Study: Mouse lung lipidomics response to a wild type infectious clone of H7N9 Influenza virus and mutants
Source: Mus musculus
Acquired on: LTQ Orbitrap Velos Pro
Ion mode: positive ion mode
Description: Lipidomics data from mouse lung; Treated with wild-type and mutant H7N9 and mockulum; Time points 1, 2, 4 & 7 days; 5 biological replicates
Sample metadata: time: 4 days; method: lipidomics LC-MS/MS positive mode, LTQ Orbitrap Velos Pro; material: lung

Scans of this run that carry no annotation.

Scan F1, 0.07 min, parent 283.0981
265.1398 100
241.9587 22
247.2897 17
256.0824 13
225.0453 8
185.1089 7
264.2153 7
265.9312 7
155.1284 6
111.0579 5
237.1857 5
241.2399 5
125.0036 5
213.0216 5
109.1221 5
151.1128 5
227.1088 4
209.0604 4
154.1135 4
223.0710 4
137.1077 4
179.2212 4

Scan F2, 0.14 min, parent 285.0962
285.0957 100
193.0221 13
203.0178 3
191.0240 3
244.0869 3
242.0712 2
175.0105 1
216.0558 1
175.0290 1
192.0279 1
201.0195 1
214.0396 1

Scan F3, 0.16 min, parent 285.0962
267.1058 100
242.0367 34
243.0624 25
243.9706 23
239.0804 21
240.9649 20
257.1433 19
268.1183 18
240.0655 17
258.1799 16
225.0894 15
228.9873 15
227.0282 12
183.0585 11
223.0425 11
175.0181 9
211.1275 8
214.0591 6
148.9904 6
269.0219 6
151.0193 6
231.1424 6

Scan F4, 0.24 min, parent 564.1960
547.3549 100
521.2017 54
556.6421 50
501.2489 39
503.5391 38
546.5271 35
537.5051 34
502.8156 33
505.2166 30
354.6567 28
271.1187 24
506.5360 21
462.5421 20
339.3309 19
344.2616 16
277.1828 14
341.3613 14
137.0134 12
533.5051 12
445.3028 12
211.1600 11
477.8368 11

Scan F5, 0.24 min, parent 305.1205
281.9548 100
128.9536 27
234.0620 18
291.9500 17
261.1034 16
234.1965 15
262.2284 11
246.9696 9
233.0591 9
234.0907 9
191.0233 9
206.9771 8
193.0215 7
164.9294 7
166.1459 6
282.9576 4
165.1364 3

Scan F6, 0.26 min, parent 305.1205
262.1560 100
287.2077 90
219.1236 86
234.1641 76
288.1055 59
261.1311 44
259.2964 43
247.1086 27
220.2178 27
233.1237 26
136.9986 25
263.2178 21
207.1885 20
244.9153 18
191.1243 17
235.2224 15
303.1694 14
204.0495 14
275.1643 13
264.0467 12
248.1874 12
217.1903 11

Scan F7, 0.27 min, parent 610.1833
285.0098 100
355.0698 89
221.0843 62
149.0449 50
299.0619 43
281.0513 36
400.9843 29
239.0948 27
418.9944 17
266.9990 15
344.9763 14
128.9534 14
167.0551 10
225.0430 9
415.0350 9
326.9644 5
147.0657 5
359.0292 4

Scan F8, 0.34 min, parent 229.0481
212.0197 100
185.0626 24
188.1171 22
211.1524 17
168.9635 12
187.2039 8
141.0005 7
201.2293 7
156.9799 6
186.1497 6
200.2095 5
212.8006 4
184.1340 4
193.2008 4
158.0305 3

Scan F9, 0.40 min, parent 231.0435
214.1662 100
186.9892 76
190.1366 43
213.2151 35
188.2310 28
171.1270 25
174.1125 16
159.1227 11
199.1706 11
204.1309 8
216.1843 7
165.2051 7
147.1871 5
161.8325 5
173.0308 4
171.9630 4
157.1461 4
98.0755 4
113.0981 3
114.1125 3
186.0660 3
169.1015 3

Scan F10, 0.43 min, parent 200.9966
159.9701 100
157.0271 62
142.0036 37
177.9806 29
159.0064 26
160.0138 19
118.9674 17
173.9933 9
133.9909 9
125.9723 9
170.0098 9
185.0330 9
100.9569 9
115.9804 8
140.9959 8
139.9879 7
175.0376 6
136.9541 6
114.1153 3

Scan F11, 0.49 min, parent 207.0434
166.0123 100
189.1128 94
162.8487 32
151.0150 29
190.0689 25
164.2045 22
138.0053 18
149.0320 15
137.1720 12
179.0033 12
135.0241 11
121.0990 9
141.0551 9
145.1120 7
136.0773 7
73.0306 7
184.0212 6
113.0850 5
71.0661 5
171.2029 4
146.9656 4

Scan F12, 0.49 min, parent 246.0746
203.0322 100
246.0746 64
186.0534 14
201.0166 9
158.0222 7
